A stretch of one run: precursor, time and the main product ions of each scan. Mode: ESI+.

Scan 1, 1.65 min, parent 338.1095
- > 25 %: 80.949 / 173.058 / 206.118 / 216.029 / 229.020 / 257.867 / 270.300 / 284.007 / 292.170 / 297.006 / 312.964 / 318.013 / 331.214 / 336.227 / 338.115
- ≤ 25 %: 130.063 / 149.008 / 152.983 / 185.948 / 280.188 / 292.026 / 333.891

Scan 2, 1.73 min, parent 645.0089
- > 25 %: 204.063 / 222.069 / 237.038 / 244.128 / 318.207 / 339.223 / 344.011 / 359.239 / 381.436 / 420.415 / 435.888 / 438.761 / 502.891 / 505.159 / 537.997 / 538.338 / 558.797 / 583.601 / 585.478 / 586.089 / 602.017 / 642.476

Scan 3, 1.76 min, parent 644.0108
- > 25 %: 644.013
- ≤ 25 %: 142.021 / 271.067 / 280.820 / 290.006 / 311.193 / 321.069 / 340.039 / 365.925 / 409.854 / 414.868 / 450.719 / 452.073 / 494.827 / 503.980 / 522.159 / 528.316 / 543.108 / 587.879 / 615.043 / 622.023 / 640.982

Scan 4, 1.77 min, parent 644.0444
- > 25 %: 149.019 / 295.841 / 300.858 / 317.995 / 353.167 / 359.241 / 395.045 / 456.887 / 468.945 / 485.093 / 501.199 / 508.775 / 522.245 / 534.536 / 550.440 / 551.365 / 557.880 / 567.861 / 579.855 / 580.550 / 619.870 / 642.317

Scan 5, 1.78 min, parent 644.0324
- > 25 %: 144.064 / 181.063 / 254.927 / 345.426 / 366.995 / 369.371 / 383.894 / 407.945 / 414.962 / 446.808 / 453.942 / 473.972 / 484.444 / 537.731 / 547.060 / 557.962 / 563.373 / 565.746 / 576.203 / 585.640 / 640.983 / 641.488

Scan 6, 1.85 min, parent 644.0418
- > 25 %: 226.954 / 312.795 / 337.099 / 349.970 / 361.997 / 382.878 / 401.003 / 411.148 / 417.888 / 418.427 / 449.100 / 488.833 / 507.956 / 510.284 / 516.487 / 518.411 / 522.002 / 580.443 / 581.758 / 590.595 / 602.022 / 610.119

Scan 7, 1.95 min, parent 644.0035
- > 25 %: 644.011
- ≤ 25 %: 109.025 / 185.044 / 186.074 / 251.943 / 270.061 / 349.017 / 400.849 / 446.744 / 463.222 / 471.832 / 485.252 / 501.894 / 504.339 / 516.780 / 522.182 / 531.371 / 563.642 / 601.469 / 634.269 / 638.966 / 641.438

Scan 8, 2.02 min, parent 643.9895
- > 25 %: 144.063 / 182.993 / 207.021 / 247.112 / 272.899 / 302.970 / 318.689 / 320.932 / 392.967 / 412.856 / 427.724 / 440.699 / 503.803 / 512.775 / 534.078 / 541.170 / 542.237 / 556.311 / 569.629 / 569.742 / 576.979 / 617.820

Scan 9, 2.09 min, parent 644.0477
- > 25 %: 126.063 / 270.064 / 331.986 / 351.960 / 356.991 / 363.340 / 396.953 / 403.129 / 430.826 / 435.361 / 435.970 / 449.149 / 469.281 / 497.325 / 510.063 / 541.363 / 548.943 / 553.792 / 567.162 / 573.734 / 622.031 / 641.514

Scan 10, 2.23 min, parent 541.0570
- > 25 %: 156.010 / 271.033
- ≤ 25 %: 97.029 / 108.042 / 144.068 / 157.015 / 158.007 / 184.065 / 186.085 / 213.055 / 272.031 / 273.032 / 275.023 / 284.087 / 295.111 / 366.898 / 376.175 / 387.026 / 406.043 / 417.027 / 508.006 / 538.196

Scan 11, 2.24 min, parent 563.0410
- > 25 %: 293.013
- ≤ 25 %: 156.015 / 271.034 / 292.958 / 294.015 / 295.012 / 311.029 / 326.987

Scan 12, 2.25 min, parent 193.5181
- > 25 %: 102.966 / 135.045 / 150.025 / 156.019 / 171.985
- ≤ 25 %: 133.065 / 170.948 / 172.944 / 188.924 / 190.969 / 191.991

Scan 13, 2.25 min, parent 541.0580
- > 25 %: 156.012 / 271.032
- ≤ 25 %: 156.070 / 157.011 / 182.848 / 196.105 / 270.961 / 272.032 / 314.021 / 334.881 / 354.153 / 362.092 / 365.027 / 395.106 / 401.053 / 416.657 / 438.539 / 443.042 / 462.231 / 469.523 / 469.758 / 481.935

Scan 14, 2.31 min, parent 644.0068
- > 25 %: 644.016
- ≤ 25 %: 120.085 / 158.009 / 251.020 / 262.131 / 316.052 / 329.161 / 339.975 / 379.134 / 385.218 / 429.890 / 451.133 / 483.060 / 508.951 / 509.955 / 513.063 / 522.547 / 535.121 / 535.402 / 549.914 / 556.328 / 561.555

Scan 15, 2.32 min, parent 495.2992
- > 25 %: 495.302
- ≤ 25 %: 98.979 / 112.082 / 157.065 / 182.075 / 189.114 / 225.092 / 226.092 / 253.084 / 310.068 / 345.089 / 345.201 / 345.398 / 346.829 / 380.961 / 386.030 / 412.125 / 421.212 / 455.663 / 466.264 / 470.861 / 479.307

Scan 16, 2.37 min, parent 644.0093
- > 25 %: 644.014
- ≤ 25 %: 86.095 / 266.994 / 309.042 / 315.098 / 319.036 / 357.805 / 359.212 / 388.799 / 396.198 / 459.275 / 469.400 / 478.385 / 499.338 / 503.452 / 537.602 / 540.717 / 551.517 / 554.815 / 581.257 / 608.496 / 641.473

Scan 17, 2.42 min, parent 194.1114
- > 25 %: 97.992 / 107.048 / 107.966 / 118.058 / 125.017 / 135.043 / 136.044 / 151.155 / 152.974 / 154.942 / 170.989 / 177.092
- ≤ 25 %: 119.001

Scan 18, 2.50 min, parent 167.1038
- > 25 %: 84.958 / 125.985 / 143.997 / 162.007 / 167.101
- ≤ 25 %: 82.029 / 102.969 / 120.975 / 144.966 / 150.102

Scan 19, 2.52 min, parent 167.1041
- > 25 %: 84.958 / 162.004 / 167.105
- ≤ 25 %: 102.969 / 111.044 / 120.981 / 125.987 / 138.992 / 140.948 / 143.994 / 144.997 / 147.065 / 150.063

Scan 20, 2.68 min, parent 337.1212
- > 25 %: 126.090 / 129.106 / 145.010 / 151.118 / 173.127 / 179.016 / 181.065 / 217.885 / 224.942 / 234.964 / 243.095 / 289.077 / 290.016 / 292.994 / 299.965 / 307.876 / 313.074 / 313.198 / 318.934 / 323.910 / 331.223 / 331.956

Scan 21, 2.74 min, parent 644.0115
- > 25 %: 644.014
- ≤ 25 %: 150.976 / 181.064 / 224.912 / 339.226 / 390.210 / 400.032 / 428.481 / 446.996 / 449.893 / 462.172 / 511.265 / 516.534 / 535.750 / 545.074 / 561.093 / 564.205 / 571.905 / 572.037 / 585.963 / 631.765 / 641.012

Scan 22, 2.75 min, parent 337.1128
- > 25 %: 141.023 / 154.100 / 155.010 / 191.055 / 201.037 / 202.110 / 205.097 / 236.844 / 245.189 / 252.074 / 255.041 / 274.911 / 274.998 / 280.064 / 283.091 / 297.035 / 304.969 / 317.994 / 323.114 / 325.861 / 331.039 / 335.065

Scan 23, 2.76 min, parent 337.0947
- > 25 %: 136.991 / 143.010 / 164.986 / 167.025 / 182.030 / 197.011 / 202.058 / 223.015 / 227.884 / 253.161 / 254.933 / 257.088 / 258.932 / 270.978 / 274.894 / 287.081 / 290.048 / 313.203 / 316.102 / 326.915 / 332.215 / 332.865

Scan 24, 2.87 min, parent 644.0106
- > 25 %: 644.009
- ≤ 25 %: 199.103 / 244.871 / 245.069 / 246.002 / 249.838 / 337.196 / 408.420 / 456.178 / 468.202 / 479.778 / 501.484 / 514.887 / 530.411 / 531.515 / 575.015 / 581.314 / 593.870 / 622.202 / 623.824 / 624.285 / 641.285

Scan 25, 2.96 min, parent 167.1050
- > 25 %: 84.960 / 125.984 / 143.997 / 162.008
- ≤ 25 %: 98.059 / 102.972 / 120.983 / 133.107 / 135.094 / 136.016 / 142.972 / 142.991 / 144.071 / 147.033 / 149.013 / 152.976 / 155.081 / 159.031 / 161.022 / 161.983 / 162.042

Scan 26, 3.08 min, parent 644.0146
- > 25 %: 644.009
- ≤ 25 %: 87.057 / 156.076 / 159.074 / 280.864 / 283.942 / 288.945 / 295.119 / 367.222 / 448.076 / 451.074 / 493.851 / 495.049 / 502.098 / 537.044 / 555.884 / 576.354 / 591.167 / 640.951 / 641.008 / 641.315 / 641.477

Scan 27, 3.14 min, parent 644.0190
- > 25 %: 644.011
- ≤ 25 %: 191.082 / 273.060 / 285.077 / 295.077 / 391.346 / 405.006 / 462.876 / 464.302 / 473.059 / 479.498 / 487.450 / 526.506 / 534.065 / 555.042 / 562.009 / 580.931 / 583.026 / 583.980 / 598.408 / 622.939 / 641.025

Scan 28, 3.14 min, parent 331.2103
- > 25 %: 331.208
- ≤ 25 %: 114.962 / 125.023 / 128.988 / 149.063 / 150.070 / 161.138 / 169.066 / 184.974 / 221.122 / 230.960 / 232.076 / 232.937 / 247.739 / 259.123 / 267.190 / 280.122 / 301.996 / 308.123 / 309.163 / 310.693 / 329.198

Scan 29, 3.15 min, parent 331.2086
- > 25 %: 331.210
- ≤ 25 %: 79.056 / 149.060 / 160.991 / 192.194 / 203.966 / 243.987 / 260.057 / 261.023 / 267.998 / 271.111 / 280.960 / 281.092 / 281.939 / 290.091 / 294.978 / 295.139 / 306.890 / 311.026 / 314.133 / 323.368 / 329.196

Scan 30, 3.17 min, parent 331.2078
- > 25 %: 331.209
- ≤ 25 %: 91.050 / 129.105 / 149.065 / 202.872 / 214.956 / 215.142 / 228.930 / 254.052 / 258.894 / 259.870 / 260.160 / 261.947 / 263.081 / 266.951 / 268.951 / 288.928 / 292.154 / 300.027 / 302.948 / 319.674 / 329.189

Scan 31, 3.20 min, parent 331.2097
- > 25 %: 329.194 / 331.208
- ≤ 25 %: 107.072 / 147.116 / 149.051 / 162.013 / 173.082 / 193.080 / 206.973 / 210.160 / 217.075 / 237.163 / 243.049 / 255.108 / 278.949 / 281.049 / 283.019 / 289.098 / 293.913 / 301.115 / 318.087 / 324.109

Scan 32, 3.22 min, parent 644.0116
- > 25 %: 644.013
- ≤ 25 %: 124.954 / 321.022 / 367.792 / 396.056 / 400.054 / 401.394 / 421.018 / 429.250 / 448.969 / 459.499 / 471.108 / 477.909 / 492.273 / 517.140 / 531.312 / 552.092 / 564.350 / 571.092 / 588.390 / 594.360 / 640.984

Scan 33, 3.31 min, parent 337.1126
- > 25 %: 86.096 / 137.060 / 140.071 / 196.139 / 197.016 / 221.082 / 234.100 / 250.053 / 252.992 / 257.101 / 258.952 / 264.981 / 268.908 / 285.968 / 301.977 / 303.137 / 304.109 / 313.215 / 313.924 / 327.018 / 329.098 / 332.152

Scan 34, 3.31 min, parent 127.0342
- > 25 %: 84.958
- ≤ 25 %: 80.989 / 102.972 / 112.966 / 116.970 / 117.031 / 120.981

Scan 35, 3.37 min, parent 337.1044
- > 25 %: 337.104
- ≤ 25 %: 96.935 / 129.924 / 146.960 / 164.018 / 181.085 / 187.016 / 200.945 / 209.079 / 212.920 / 218.039 / 249.943 / 269.936 / 273.013 / 279.045 / 294.021 / 294.734 / 305.805 / 312.000 / 331.216 / 335.144 / 335.218

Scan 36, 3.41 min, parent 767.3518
- > 25 %: 343.167 / 519.198 / 767.359
- ≤ 25 %: 258.169 / 283.144 / 325.051 / 344.166 / 346.007 / 362.882 / 363.165 / 385.181 / 395.904 / 432.931 / 483.775 / 520.198 / 526.384 / 560.814 / 598.006 / 633.738 / 647.740 / 661.249 / 765.336

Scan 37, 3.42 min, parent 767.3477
- > 25 %: 343.166 / 519.201 / 767.347
- ≤ 25 %: 222.841 / 343.395 / 344.170 / 467.661 / 519.107 / 519.144 / 520.186 / 520.211 / 521.214 / 527.645 / 568.094 / 584.156 / 591.314 / 597.028 / 624.894 / 631.116 / 640.251 / 695.537 / 765.329

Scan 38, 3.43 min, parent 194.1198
- > 25 %: 194.118
- ≤ 25 %: 107.052 / 135.046 / 142.977 / 143.973 / 151.971 / 152.932 / 153.060 / 165.919 / 170.975 / 192.072

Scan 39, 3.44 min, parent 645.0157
- > 25 %: 151.896 / 237.159 / 297.101 / 308.941 / 349.223 / 363.109 / 432.880 / 436.027 / 436.523 / 480.948 / 504.161 / 508.721 / 510.240 / 516.895 / 523.989 / 551.671 / 558.649 / 573.099 / 589.982 / 590.512 / 623.808 / 645.020

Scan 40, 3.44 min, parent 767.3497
- > 25 %: 343.163 / 344.170 / 519.199 / 520.198 / 765.334 / 767.354
- ≤ 25 %: 211.123 / 252.984 / 271.102 / 272.933 / 350.855 / 385.174 / 402.008 / 424.927 / 472.657 / 519.146 / 521.194 / 534.470 / 551.835 / 591.311 / 592.329 / 626.458

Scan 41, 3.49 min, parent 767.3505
- > 25 %: 343.165 / 519.193 / 767.358
- ≤ 25 %: 143.075 / 283.142 / 344.173 / 414.706 / 460.759 / 467.239 / 498.353 / 503.209 / 504.945 / 520.194 / 588.298 / 591.324 / 592.305 / 605.175 / 628.584 / 654.241 / 704.448 / 711.873 / 765.347

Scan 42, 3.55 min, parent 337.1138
- > 25 %: 152.969 / 167.005 / 177.020 / 191.057 / 194.995 / 210.961 / 217.042 / 230.122 / 242.919 / 272.876 / 285.131 / 291.042 / 292.904 / 296.930 / 302.166 / 304.897 / 313.202 / 314.211 / 314.949 / 315.009 / 319.978 / 331.217

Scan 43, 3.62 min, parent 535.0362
- > 25 %: 183.951 / 188.075 / 302.989 / 348.978 / 535.036
- ≤ 25 %: 144.088 / 147.032 / 165.031 / 293.952 / 319.987 / 323.131 / 346.977 / 349.976 / 350.968 / 357.193 / 364.668 / 393.929 / 422.725 / 446.487 / 470.120 / 490.034 / 518.127

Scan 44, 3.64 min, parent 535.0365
- > 25 %: 302.989 / 535.034
- ≤ 25 %: 74.931 / 142.069 / 144.083 / 183.950 / 188.074 / 191.971 / 201.961 / 202.966 / 260.995 / 272.984 / 294.944 / 303.992 / 311.969 / 319.994 / 320.020 / 320.995 / 322.003 / 347.967 / 348.975 / 533.053

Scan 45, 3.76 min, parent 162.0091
- > 25 %: 114.949 / 117.974 / 127.990 / 128.048 / 130.047 / 134.984 / 135.003 / 137.029 / 138.986 / 139.973 / 141.056 / 148.051 / 150.003 / 151.059 / 157.993 / 159.010 / 160.057

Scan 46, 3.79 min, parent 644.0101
- > 25 %: 644.011
- ≤ 25 %: 178.935 / 237.883 / 308.061 / 317.090 / 327.155 / 337.124 / 340.691 / 349.024 / 394.953 / 397.091 / 417.902 / 442.456 / 453.312 / 545.292 / 551.348 / 563.346 / 578.253 / 595.495 / 612.636 / 618.197 / 641.010

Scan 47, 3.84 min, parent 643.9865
- > 25 %: 93.118 / 142.088 / 209.008 / 215.083 / 318.050 / 324.906 / 337.943 / 428.907 / 449.202 / 450.485 / 457.772 / 459.358 / 477.014 / 486.460 / 524.992 / 550.326 / 564.741 / 574.353 / 594.555 / 595.032 / 603.513 / 624.930

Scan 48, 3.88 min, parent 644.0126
- > 25 %: 644.011
- ≤ 25 %: 89.063 / 102.057 / 129.102 / 161.018 / 188.104 / 204.009 / 228.136 / 279.818 / 317.697 / 347.126 / 353.964 / 394.928 / 400.964 / 412.288 / 430.295 / 433.344 / 534.486 / 538.500 / 597.934 / 602.017 / 638.021

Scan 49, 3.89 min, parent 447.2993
- > 25 %: 86.100 / 103.047 / 131.006 / 138.069 / 157.122 / 173.004 / 189.992 / 198.960 / 242.981 / 247.909 / 251.977 / 286.958 / 299.126 / 355.269 / 377.034 / 381.912 / 386.422 / 389.900 / 395.019 / 395.949 / 416.989 / 428.282

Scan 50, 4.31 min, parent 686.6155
- > 25 %: 89.059 / 124.081 / 133.086 / 155.099 / 168.106 / 177.114 / 199.127 / 221.136
- ≤ 25 %: 80.052 / 87.041 / 102.068 / 134.085 / 144.077 / 146.092 / 175.093 / 188.104 / 190.119 / 201.126 / 232.126 / 247.134 / 265.164 / 658.472

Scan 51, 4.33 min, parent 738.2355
- > 25 %: 80.053 / 89.059 / 102.066 / 124.080 / 133.084 / 146.095 / 177.111 / 199.124 / 221.139 / 265.165
- ≤ 25 %: 87.041 / 117.088 / 144.077 / 166.100 / 168.111 / 196.086 / 210.127 / 219.127 / 243.159 / 277.813 / 282.747 / 309.184

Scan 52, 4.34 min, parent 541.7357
- > 25 %: 87.044 / 89.058 / 102.067 / 124.079 / 133.086 / 146.093 / 177.113 / 188.106 / 232.132
- ≤ 25 %: 80.055 / 91.062 / 152.063 / 155.099 / 168.106 / 174.072 / 175.091 / 196.086 / 199.122 / 210.119 / 219.111 / 221.137 / 481.266

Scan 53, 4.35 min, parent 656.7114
- > 25 %: 89.057 / 133.087 / 144.075 / 166.090 / 177.114 / 188.102 / 210.119 / 232.133
- ≤ 25 %: 102.069 / 124.085 / 146.093 / 155.099 / 175.097 / 190.118 / 221.135 / 235.793 / 265.151 / 276.151 / 282.160 / 300.790 / 336.685 / 645.548

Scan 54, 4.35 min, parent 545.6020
- > 25 %: 80.053 / 89.058 / 102.067 / 124.081 / 133.085 / 146.093 / 155.098 / 177.111
- ≤ 25 %: 87.042 / 117.090 / 144.077 / 166.091 / 168.106 / 175.091 / 190.120 / 199.123 / 210.115 / 221.119 / 221.139 / 232.125 / 287.168 / 395.232

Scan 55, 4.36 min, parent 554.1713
- > 25 %: 80.054 / 89.058 / 102.066 / 124.081 / 133.086 / 144.076 / 146.094 / 177.112 / 529.212
- ≤ 25 %: 131.073 / 155.102 / 166.090 / 168.110 / 188.102 / 190.121 / 199.125 / 210.112 / 221.137 / 265.164 / 309.188 / 413.233 / 511.195

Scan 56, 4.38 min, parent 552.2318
- > 25 %: 89.059 / 102.067 / 124.080 / 133.085 / 177.112 / 199.129 / 413.237 / 493.199 / 511.204 / 529.215 / 530.215
- ≤ 25 %: 87.043 / 134.093 / 144.077 / 146.093 / 155.099 / 166.090 / 168.109 / 210.113 / 221.134 / 395.221 / 431.239

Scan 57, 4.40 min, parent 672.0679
- > 25 %: 89.059 / 102.067 / 133.086 / 146.095 / 155.099 / 168.108 / 177.111 / 188.104 / 221.140
- ≤ 25 %: 80.054 / 117.093 / 124.082 / 166.089 / 210.117 / 254.140 / 287.177 / 298.177 / 307.192 / 349.188 / 584.668 / 598.295 / 668.124

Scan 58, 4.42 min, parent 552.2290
- > 25 %: 413.236 / 511.210 / 529.213 / 530.222
- ≤ 25 %: 89.060 / 124.079 / 133.086 / 146.095 / 177.110 / 181.101 / 249.093 / 276.155 / 286.702 / 395.231 / 414.246 / 415.239 / 431.222 / 431.243 / 449.259 / 493.188 / 512.209 / 531.215

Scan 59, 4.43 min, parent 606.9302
- > 25 %: 80.056 / 89.060 / 102.067 / 124.081 / 133.086 / 146.094 / 177.113
- ≤ 25 %: 87.042 / 131.068 / 144.080 / 168.109 / 178.113 / 188.105 / 190.121 / 199.121 / 221.138 / 232.131 / 243.152 / 265.164 / 276.165 / 285.144 / 544.277

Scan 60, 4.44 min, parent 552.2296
- > 25 %: 511.202 / 529.214
- ≤ 25 %: 87.021 / 89.058 / 102.068 / 124.081 / 133.086 / 177.117 / 208.119 / 215.178 / 221.138 / 243.157 / 395.228 / 396.225 / 413.233 / 431.246 / 465.243 / 493.192 / 494.199 / 512.206 / 530.221 / 552.227

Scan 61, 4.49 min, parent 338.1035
- > 25 %: 116.001 / 154.884 / 157.018 / 158.995 / 192.023 / 193.100 / 207.000 / 213.082 / 216.954 / 227.141 / 230.912 / 239.128 / 241.980 / 261.105 / 278.933 / 284.086 / 313.205 / 317.110 / 321.186 / 325.866

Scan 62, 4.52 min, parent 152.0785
- > 25 %: 129.062 / 132.035 / 133.059 / 138.067 / 146.032 / 150.077 / 152.079
- ≤ 25 %: 117.044 / 137.055 / 139.027 / 146.992 / 149.035

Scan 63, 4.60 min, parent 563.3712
- > 25 %: 121.101 / 124.081 / 133.087 / 190.126 / 206.934 / 221.138 / 237.079 / 290.135 / 330.918 / 332.912 / 359.076 / 377.195 / 379.036 / 393.963 / 441.733 / 447.251 / 448.464 / 452.146 / 456.415 / 486.988 / 556.014 / 561.264

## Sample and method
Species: Homo sapiens
MS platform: impact
Clinical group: healthy
Material: feces
Time: day 0
Extract: ethanol-water (9:1)
Method: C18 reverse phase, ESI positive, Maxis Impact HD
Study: Malawi Legume Study
